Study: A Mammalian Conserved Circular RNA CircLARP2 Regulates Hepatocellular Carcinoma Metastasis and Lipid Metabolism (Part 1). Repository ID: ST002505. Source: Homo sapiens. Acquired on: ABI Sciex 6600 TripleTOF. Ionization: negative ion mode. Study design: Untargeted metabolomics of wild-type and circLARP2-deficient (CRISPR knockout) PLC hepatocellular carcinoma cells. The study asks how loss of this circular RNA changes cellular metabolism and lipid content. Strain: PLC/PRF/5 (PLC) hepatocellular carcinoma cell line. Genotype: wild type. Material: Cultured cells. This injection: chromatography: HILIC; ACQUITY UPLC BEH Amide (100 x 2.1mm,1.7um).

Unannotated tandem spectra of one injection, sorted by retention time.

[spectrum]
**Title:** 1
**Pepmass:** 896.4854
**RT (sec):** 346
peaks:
896.4811|999
639.3361|32
259.0880|12
893.6814|9
563.1478|6
640.3455|6
893.6352|6

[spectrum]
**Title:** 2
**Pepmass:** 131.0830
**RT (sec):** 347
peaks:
74.0232|999

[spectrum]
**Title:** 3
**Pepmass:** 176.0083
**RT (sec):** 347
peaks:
74.0256|999
118.0535|535

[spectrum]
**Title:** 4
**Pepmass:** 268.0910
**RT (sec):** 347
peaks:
127.0523|999
78.9579|690
74.0281|666
152.9943|592
118.0519|582
171.0041|540
96.9691|69
100.0217|69
245.0438|69
81.0454|34

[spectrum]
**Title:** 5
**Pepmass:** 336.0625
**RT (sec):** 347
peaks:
118.0504|999
110.9840|666
152.9961|666
195.0616|666
195.0734|666
241.0569|666
74.0232|333
78.9554|333
110.0283|333
146.0533|333

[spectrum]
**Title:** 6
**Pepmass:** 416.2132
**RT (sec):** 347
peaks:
118.0535|999
386.2085|551
158.0920|412
354.2161|275
259.0903|239
74.0220|177
329.1813|177
141.0684|133
342.2179|133
416.2088|133

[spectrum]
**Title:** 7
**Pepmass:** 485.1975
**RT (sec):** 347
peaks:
173.0923|999
113.0242|55
118.0489|22
131.0813|22
161.0527|22
354.2108|22
59.0138|15
71.0163|15
89.0237|15
149.0504|15

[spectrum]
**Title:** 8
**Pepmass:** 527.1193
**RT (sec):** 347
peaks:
173.0942|999
245.0438|792
259.0903|130
386.0870|130
152.9926|97
215.1037|97
118.0519|65
131.0797|65
171.0776|65
171.0850|32

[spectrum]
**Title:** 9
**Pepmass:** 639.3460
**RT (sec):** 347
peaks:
639.3432|999
259.0903|16
369.1992|9
245.0460|8
414.2303|5
637.3409|5

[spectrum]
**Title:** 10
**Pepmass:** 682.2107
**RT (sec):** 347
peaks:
639.3397|999
259.0903|797
400.1277|174
541.1558|38
640.3420|38
118.0565|29
369.2020|29
118.0474|19
260.0887|19
369.1858|19

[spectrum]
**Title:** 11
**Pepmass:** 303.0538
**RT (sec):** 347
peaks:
74.0257|999
141.0617|999
245.0482|999
61.9875|500
87.0527|500
88.0374|500
88.0479|500
113.0228|500
118.0489|500
119.0526|500

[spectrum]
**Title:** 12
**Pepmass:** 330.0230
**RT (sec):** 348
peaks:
152.9944|999
245.0460|873
171.0115|480
78.9592|288
145.0616|288
173.0868|288
61.9920|192
74.0232|192
118.0489|192
131.0830|192

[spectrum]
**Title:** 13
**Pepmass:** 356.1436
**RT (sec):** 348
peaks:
118.0489|999
171.0814|272
74.0257|180
215.1059|135
259.0858|90
101.0700|45
125.0724|45
140.0322|45
145.0582|45
152.9961|45

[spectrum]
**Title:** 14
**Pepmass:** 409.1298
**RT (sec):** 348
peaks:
118.0520|999
259.0926|301
268.0851|254
127.0523|203
74.0281|152
224.0629|152
171.0409|102
171.0777|102
259.0247|102
89.0250|51

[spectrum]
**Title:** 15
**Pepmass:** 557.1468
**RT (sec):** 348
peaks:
245.0394|999
259.0926|157
152.9978|46
118.0504|32
78.9604|24
246.0479|16
513.3080|16

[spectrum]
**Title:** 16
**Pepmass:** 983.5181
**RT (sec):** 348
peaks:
983.5066|999
245.0460|190
259.0971|48
152.9996|19
980.3936|19
118.0474|10
980.4464|10

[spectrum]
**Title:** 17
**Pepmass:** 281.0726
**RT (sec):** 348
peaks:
118.0520|999
74.0257|547
140.0289|298
123.0191|199
144.9990|199
72.9908|99
95.0198|99
101.0318|99
159.0298|99

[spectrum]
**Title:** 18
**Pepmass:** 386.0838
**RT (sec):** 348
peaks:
245.0438|999
152.9961|411
171.0079|152
78.9579|98

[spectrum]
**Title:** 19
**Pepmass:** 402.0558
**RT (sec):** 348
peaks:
245.0438|999
152.9944|488
171.0023|135
118.0504|97
78.9592|37
74.0293|28
119.0480|19

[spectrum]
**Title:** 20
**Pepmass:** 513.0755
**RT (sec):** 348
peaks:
245.0438|999
152.9961|319
118.0504|46
171.0023|46
246.0523|35
78.9554|23
259.0971|23
74.0245|12
150.9728|12
189.0776|12

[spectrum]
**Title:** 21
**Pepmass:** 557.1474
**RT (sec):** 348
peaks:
245.0416|999
259.0926|94
152.9978|65
246.0479|53
118.0520|39
171.0060|20
244.2746|20
416.0885|20

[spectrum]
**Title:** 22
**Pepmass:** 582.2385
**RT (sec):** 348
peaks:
245.0416|999
582.2471|723
538.2148|231
259.0836|201
418.1778|201
152.9944|121
318.1022|121
462.1933|121
215.0667|80
259.0971|80

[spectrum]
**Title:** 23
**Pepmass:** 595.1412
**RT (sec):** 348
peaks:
595.1340|999
134.0468|548
460.0841|213
328.0479|147
346.0550|54
245.0482|40
583.2376|40
118.0474|27
210.9978|27
259.0903|27

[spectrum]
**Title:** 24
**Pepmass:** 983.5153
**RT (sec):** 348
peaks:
983.5154|999
595.1375|88
134.0484|33
460.0871|27
595.1100|26
980.3804|20
245.0416|13
328.0504|13
346.0472|13
596.1354|13

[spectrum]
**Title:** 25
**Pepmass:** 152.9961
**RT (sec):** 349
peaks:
78.9604|999

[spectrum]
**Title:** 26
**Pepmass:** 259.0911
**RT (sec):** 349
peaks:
74.0244|999
118.0504|962
140.0338|31

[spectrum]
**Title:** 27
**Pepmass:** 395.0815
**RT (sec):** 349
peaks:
245.0437|999
152.9978|500
171.0041|93
78.9566|72
174.1050|33
118.0489|22
218.0960|22
59.0181|11
134.0321|11
154.0005|11

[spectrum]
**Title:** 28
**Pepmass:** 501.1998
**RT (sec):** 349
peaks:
118.0489|999
179.0567|425
89.0236|303
119.0372|252
245.0415|113
59.0181|91
74.0220|91
74.0317|91
100.0385|91
160.0627|91

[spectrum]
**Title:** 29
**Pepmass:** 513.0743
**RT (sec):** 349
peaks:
245.0415|999
152.9978|108
118.0473|31
171.0096|31
78.9591|19
179.0529|19
246.0478|19
501.2030|19
89.0276|13
119.0433|13

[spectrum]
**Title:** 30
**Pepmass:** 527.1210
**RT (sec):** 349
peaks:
245.0459|999
386.0842|174
259.0902|71
152.9960|47
118.0458|35
316.0229|35
171.0023|24
246.0478|24
497.1908|24
513.0659|24

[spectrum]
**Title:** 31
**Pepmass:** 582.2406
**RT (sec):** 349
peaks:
245.0481|999
582.2435|867
418.1747|800
538.2015|359
462.1960|287
259.0880|215
386.0759|215
221.0965|144
301.0863|144
318.1046|144

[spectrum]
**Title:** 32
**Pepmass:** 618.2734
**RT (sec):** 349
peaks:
574.2524|999
530.2123|390
245.0327|260
259.0970|260
386.0759|260
386.0924|260
418.1689|260
462.1870|260
512.2132|260
544.2457|260

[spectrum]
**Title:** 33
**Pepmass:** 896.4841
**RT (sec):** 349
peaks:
896.4768|999

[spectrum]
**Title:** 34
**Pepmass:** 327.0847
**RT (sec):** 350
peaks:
207.0424|999
74.0244|315
80.9670|305
152.9960|227
245.0525|170
171.0096|165
78.9604|88
118.0489|88
79.9624|59
79.9524|29

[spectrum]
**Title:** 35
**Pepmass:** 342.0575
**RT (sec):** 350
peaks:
152.9960|999
245.0437|874
171.0041|461
78.9591|184
118.0458|184
180.0621|184
74.0232|92
119.0510|92
125.0676|92
134.0614|92

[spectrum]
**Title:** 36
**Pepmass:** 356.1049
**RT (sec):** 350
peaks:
118.0519|999
74.0268|101
171.0721|58
259.0834|58
215.0625|44
215.1140|44
245.0349|44
245.0437|44
119.0571|29
152.9943|29

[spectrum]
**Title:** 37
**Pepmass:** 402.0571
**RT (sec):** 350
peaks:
245.0371|999
118.0504|875
152.9995|444
171.0004|98
189.0640|98
74.0220|65
78.9566|65
78.9679|65
119.0525|65
120.0496|65

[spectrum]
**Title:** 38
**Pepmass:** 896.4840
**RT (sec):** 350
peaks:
896.4852|999
893.6476|6

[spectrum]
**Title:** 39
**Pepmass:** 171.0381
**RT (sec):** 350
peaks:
74.0257|999
75.0070|12

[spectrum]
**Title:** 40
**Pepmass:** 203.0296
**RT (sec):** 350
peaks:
61.9887|999
74.0269|127
101.9790|18
118.0475|18

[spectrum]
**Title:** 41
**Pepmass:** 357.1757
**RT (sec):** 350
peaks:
118.0520|999
88.0440|679
313.1497|604
89.0277|363
110.0210|363
159.0778|363
245.0418|363
61.9876|242
74.0257|242
113.0692|242

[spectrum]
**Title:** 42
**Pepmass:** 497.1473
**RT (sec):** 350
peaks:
118.0505|999
259.0905|929
215.0668|333
159.0760|133
215.0442|133
313.1447|133
152.9945|67
269.1516|67
356.1098|67

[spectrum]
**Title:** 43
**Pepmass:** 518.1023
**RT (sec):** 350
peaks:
224.0715|999
261.0551|666
515.2266|666
118.0490|333
135.0345|333
183.0690|333
218.0838|333
227.0597|333
256.0349|333
258.0489|333

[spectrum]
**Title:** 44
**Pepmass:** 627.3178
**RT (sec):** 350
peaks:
539.2621|999
245.0352|666
245.0506|666
515.2330|666
583.2821|666
180.0680|333
258.0444|333
259.0792|333
261.0597|333
583.2515|333

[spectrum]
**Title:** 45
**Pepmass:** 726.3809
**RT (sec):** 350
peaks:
259.0928|999
469.2376|666
469.2589|666
638.1151|666
696.3488|666
245.0330|333
259.0747|333
422.1123|333
583.2719|333
585.1093|333

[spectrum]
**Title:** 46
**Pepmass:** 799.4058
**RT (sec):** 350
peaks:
799.3938|999
726.3585|535
259.0837|141
459.2679|141
767.3743|141
260.0912|71
400.1055|71
467.2187|71
485.2514|71
517.0302|71

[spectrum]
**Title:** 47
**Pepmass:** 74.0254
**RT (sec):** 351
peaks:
74.0257|999
44.9983|264
58.0079|264
44.8655|132

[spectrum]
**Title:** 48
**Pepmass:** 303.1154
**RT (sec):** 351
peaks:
78.9592|999
152.9980|888
171.0061|678
162.0798|401
144.0700|166
96.9678|148
144.0464|94
74.0233|75
100.0203|75
82.0645|56

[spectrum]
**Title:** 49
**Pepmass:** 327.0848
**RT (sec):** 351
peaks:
207.0467|999
80.9658|139
153.0049|58
118.0475|39
144.0666|39
152.9910|39
162.0726|39
162.0816|39
171.0116|39
245.0396|39

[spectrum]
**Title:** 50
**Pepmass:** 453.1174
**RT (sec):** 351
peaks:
118.0505|999
130.0907|735
227.1021|236
215.0648|189
259.0905|189
327.1656|189
74.0221|94
171.0374|94
312.0739|94
113.0258|47

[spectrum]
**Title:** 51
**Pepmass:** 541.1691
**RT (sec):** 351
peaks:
259.0905|999
118.0520|556
215.0648|84
260.0957|84
74.0281|63
176.0070|21
215.0833|21
258.2792|21
327.1528|21
400.0606|21

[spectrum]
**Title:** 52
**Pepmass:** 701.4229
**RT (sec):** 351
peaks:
701.4156|999
259.0882|272
671.4031|244
671.3776|85
118.0536|51
641.3813|34
683.4131|34
396.1076|17
626.3676|17
653.4010|17

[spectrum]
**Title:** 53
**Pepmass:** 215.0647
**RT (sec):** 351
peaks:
74.0257|999
118.0551|248
153.0397|14

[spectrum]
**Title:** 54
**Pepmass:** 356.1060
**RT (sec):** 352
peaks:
118.0490|999
74.0257|203
162.0548|57
215.0689|57
259.0905|57
171.0741|38
88.0440|19
100.0035|19
115.0018|19
115.0485|19

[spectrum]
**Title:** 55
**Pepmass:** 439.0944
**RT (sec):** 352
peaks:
177.0338|999
197.0568|500
143.0480|479
153.0605|293
88.0414|117
118.0520|117
141.0651|117
158.0939|117
257.1671|117
259.0905|117

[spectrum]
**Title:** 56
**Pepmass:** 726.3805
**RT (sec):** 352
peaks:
726.3774|999
130.0891|221
227.1063|94
327.1630|82
210.0743|54
113.0333|41
244.1342|41
259.0905|27
447.2186|27
696.3488|27

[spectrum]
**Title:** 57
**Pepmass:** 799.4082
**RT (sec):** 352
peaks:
799.4017|999
726.3698|594
524.2569|155
767.3860|155
467.2309|103
485.2422|103
726.3016|103
118.0490|52
259.0928|52
260.1002|52

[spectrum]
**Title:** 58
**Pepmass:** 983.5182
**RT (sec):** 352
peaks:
983.5072|999
799.4057|10
923.1617|7
939.4391|7
980.3854|7
980.5130|7

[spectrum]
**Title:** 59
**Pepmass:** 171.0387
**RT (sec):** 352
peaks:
74.0245|999
73.8071|10

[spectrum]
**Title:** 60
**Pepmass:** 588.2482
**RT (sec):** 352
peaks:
349.1492|999
162.0816|465
447.2007|465
118.0536|279
544.2791|279
114.0229|186
144.0632|186
259.0995|186
292.1234|186
327.1630|186

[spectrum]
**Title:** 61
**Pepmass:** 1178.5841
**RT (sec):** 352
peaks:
1178.5807|999
1148.5527|87
1148.5861|52
1160.5509|42
1148.5194|42
349.1386|31
1148.6289|31
259.0882|21
349.1649|21
588.3222|21

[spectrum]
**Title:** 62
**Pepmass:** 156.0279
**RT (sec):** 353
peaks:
74.0269|999
59.0182|116
93.0522|36
94.0484|36
109.0474|36
60.0154|18
74.9108|18
81.0416|18
94.0566|18
110.0519|18

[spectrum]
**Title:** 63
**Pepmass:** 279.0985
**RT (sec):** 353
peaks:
71.0270|999
88.0387|689
163.0884|475
146.0601|288
71.0152|282
91.0529|235
115.0002|140
164.0768|140
147.0450|112
72.0133|84

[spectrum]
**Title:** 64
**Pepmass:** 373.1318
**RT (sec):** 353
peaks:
171.0390|999
113.0362|799
74.0269|599
118.0489|599
158.0938|599
188.0742|599
88.0453|400
127.0539|400
159.0741|400
159.0918|400

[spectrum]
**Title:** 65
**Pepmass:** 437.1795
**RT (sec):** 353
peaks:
193.0729|999
118.0535|599
176.0423|599
113.0377|400
193.0846|400
215.0687|400
251.1166|400
134.0403|200
154.0616|200
171.0390|200

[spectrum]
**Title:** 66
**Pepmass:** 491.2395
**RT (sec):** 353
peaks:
270.1435|999
100.0455|443
116.0710|295
118.0458|295
181.0950|295
193.0729|295
74.0232|148
101.0275|148
119.0311|148
130.0826|148

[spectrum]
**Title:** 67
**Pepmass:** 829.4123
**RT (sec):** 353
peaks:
829.4102|999
799.3931|980
799.4169|942
800.3945|477
259.0903|318
507.2264|318
799.3653|318
256.1224|159
256.1359|159
477.2428|159

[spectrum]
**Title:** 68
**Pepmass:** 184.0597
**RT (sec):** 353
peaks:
81.0505|999
93.0454|999
109.0371|500

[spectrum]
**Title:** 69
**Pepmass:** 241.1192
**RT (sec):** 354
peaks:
78.9604|999
96.9774|328
59.0160|111
41.9980|74
89.0210|74
197.1257|74
40.0203|37
43.0185|37
70.0334|37
71.0163|37

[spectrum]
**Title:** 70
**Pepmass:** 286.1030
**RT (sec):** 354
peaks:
124.0061|999
74.0232|699
101.0742|280
118.0489|280
127.0491|280
145.0582|280
237.1178|280
263.0976|280
281.1048|280
79.9549|140

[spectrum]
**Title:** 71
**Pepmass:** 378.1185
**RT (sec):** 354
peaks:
281.1096|999
118.0489|256
213.0684|256
263.0909|256
123.0160|128
140.0323|128
144.9990|128
150.0161|128
151.0540|128
155.0521|128

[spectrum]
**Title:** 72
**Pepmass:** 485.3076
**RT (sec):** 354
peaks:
186.1234|999
455.2205|999
130.0874|500
173.0905|500
221.0653|500
235.0518|500
271.2070|500

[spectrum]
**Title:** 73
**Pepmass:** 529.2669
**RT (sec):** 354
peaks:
485.3069|999
399.2317|749
399.2429|749
217.1199|500
306.0661|500
499.2674|500
500.2506|500
114.0559|250
118.0489|250
167.0456|250

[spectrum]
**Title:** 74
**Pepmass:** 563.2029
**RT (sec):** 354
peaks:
259.0881|999
118.0520|700
259.1378|290
200.0504|193
259.1288|193
422.1410|193
448.1906|193
529.2553|193
128.0314|97
215.0688|97

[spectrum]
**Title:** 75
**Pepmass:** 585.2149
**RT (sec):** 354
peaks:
259.0949|999
281.1119|818
118.0505|656
585.2211|393
363.0639|131
363.1041|131
378.0781|131
416.0513|131
466.2228|131
495.2191|131

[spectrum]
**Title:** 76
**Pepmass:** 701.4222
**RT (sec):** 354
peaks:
281.1190|999
671.3991|749
259.0904|500
641.3987|500
281.0931|250
321.0688|250
563.2781|250
568.2546|250
585.1701|250
585.2007|250

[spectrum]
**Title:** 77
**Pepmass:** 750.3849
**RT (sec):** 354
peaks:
701.4041|999
259.0858|500
363.1201|250
607.1263|250
668.1772|250
671.3991|250
689.0925|250
701.3259|250
702.3533|250
702.4278|250

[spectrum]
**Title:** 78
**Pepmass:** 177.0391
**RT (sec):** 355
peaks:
74.0220|999
89.9995|999

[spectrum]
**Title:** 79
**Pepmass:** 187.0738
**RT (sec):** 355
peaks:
74.0245|999
86.0631|130
99.0544|130

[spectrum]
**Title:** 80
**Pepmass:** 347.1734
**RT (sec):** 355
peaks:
88.0387|999
46.9985|599
151.0644|400
82.0670|200
130.0153|200
162.0708|200
169.0675|200
184.1446|200
195.0519|200
213.0541|200

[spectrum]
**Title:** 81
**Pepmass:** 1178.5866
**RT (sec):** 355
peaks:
1148.5664|999
548.2526|509
1148.6045|504
1160.5599|407
384.1872|306
384.2065|306
1149.5524|306
284.1285|204
428.2051|204
504.2151|204

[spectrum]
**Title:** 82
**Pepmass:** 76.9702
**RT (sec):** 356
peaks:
59.9697|999
76.9691|250

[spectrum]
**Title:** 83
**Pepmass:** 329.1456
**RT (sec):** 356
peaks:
171.0739|999
127.0903|749
74.0281|500
96.0112|500
113.0332|500
130.0906|500
114.0588|250
118.0458|250
127.0554|250
181.0855|250

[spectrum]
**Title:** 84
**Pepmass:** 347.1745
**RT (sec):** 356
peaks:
88.0426|999
59.0149|500
89.0210|500
119.0356|500
258.1321|500
71.0163|250
74.0208|250
85.0285|250
95.0115|250
110.0386|250

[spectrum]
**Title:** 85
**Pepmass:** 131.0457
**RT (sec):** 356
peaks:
76.9716|999

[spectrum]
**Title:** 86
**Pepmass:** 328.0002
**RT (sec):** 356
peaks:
118.0473|999
74.0244|666
187.0715|666
41.9989|333
187.0312|333

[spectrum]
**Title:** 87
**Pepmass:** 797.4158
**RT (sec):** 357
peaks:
797.4237|999
118.0489|102
736.0428|51
794.9021|51

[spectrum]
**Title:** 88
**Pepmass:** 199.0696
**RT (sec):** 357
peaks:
74.0257|999
71.0116|333
99.9205|333
102.0584|333
116.9264|333

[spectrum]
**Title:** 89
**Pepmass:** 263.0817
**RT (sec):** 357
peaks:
130.0458|999
71.0116|500

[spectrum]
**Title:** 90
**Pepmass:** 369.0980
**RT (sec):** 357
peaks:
118.0520|999
228.0686|999
242.1862|999
152.9944|500
173.0905|500
228.0558|500

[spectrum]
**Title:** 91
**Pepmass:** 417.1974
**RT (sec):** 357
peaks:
113.0258|999
179.0568|999
59.0149|666
74.0281|666
101.0247|666
119.0357|666
161.0492|666
221.0653|666
85.0234|333
119.0434|333

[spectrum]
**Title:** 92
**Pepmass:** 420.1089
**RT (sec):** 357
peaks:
119.0372|999
179.0605|999
221.0716|666
59.0149|333
89.0210|333
113.0198|333
156.0230|333
181.0591|333
199.1075|333
235.0668|333

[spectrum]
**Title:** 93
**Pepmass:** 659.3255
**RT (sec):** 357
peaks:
217.1157|999
118.0566|500
518.0560|500
571.9451|500
615.2689|500
615.3002|500

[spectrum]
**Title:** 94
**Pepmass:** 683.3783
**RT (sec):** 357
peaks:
261.1367|999
639.3505|999
683.3833|999
259.0994|666
176.0032|333
259.0836|333
363.0934|333
444.0889|333
460.0841|333
639.3185|333

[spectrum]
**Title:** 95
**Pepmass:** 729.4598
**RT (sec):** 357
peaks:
683.3392|999
498.2694|500
588.0629|500
641.8008|500
683.3907|500

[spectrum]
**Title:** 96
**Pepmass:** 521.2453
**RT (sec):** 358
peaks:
256.1292|999
477.2153|999
259.0836|500
100.0371|250
118.0443|250
179.0586|250
200.0484|250
253.0934|250
300.1534|250
521.2431|250

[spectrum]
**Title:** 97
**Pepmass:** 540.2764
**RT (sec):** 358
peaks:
540.2803|999
298.1581|229
259.0881|153
451.2299|153
477.2122|153
200.0583|76
299.1561|76
300.1509|76
315.1569|76
372.1779|76

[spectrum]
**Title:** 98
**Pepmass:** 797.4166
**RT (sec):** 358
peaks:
797.4161|999
727.3505|170
497.2662|108
757.3874|81
200.0504|54
767.4050|54
787.3734|54
787.4246|54
259.0881|27
540.2574|27

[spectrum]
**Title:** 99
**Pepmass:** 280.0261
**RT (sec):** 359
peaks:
75.0094|999
195.0481|999
89.0238|666
99.0083|666
177.0432|666
59.0117|333
72.0098|333
112.0406|333
118.0551|333

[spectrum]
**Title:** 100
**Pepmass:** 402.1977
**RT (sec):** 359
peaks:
158.0957|999
358.1678|749
88.0388|500
195.0422|500
74.0233|250
118.0475|250
118.0551|250
145.0533|250
156.0301|250
162.0780|250
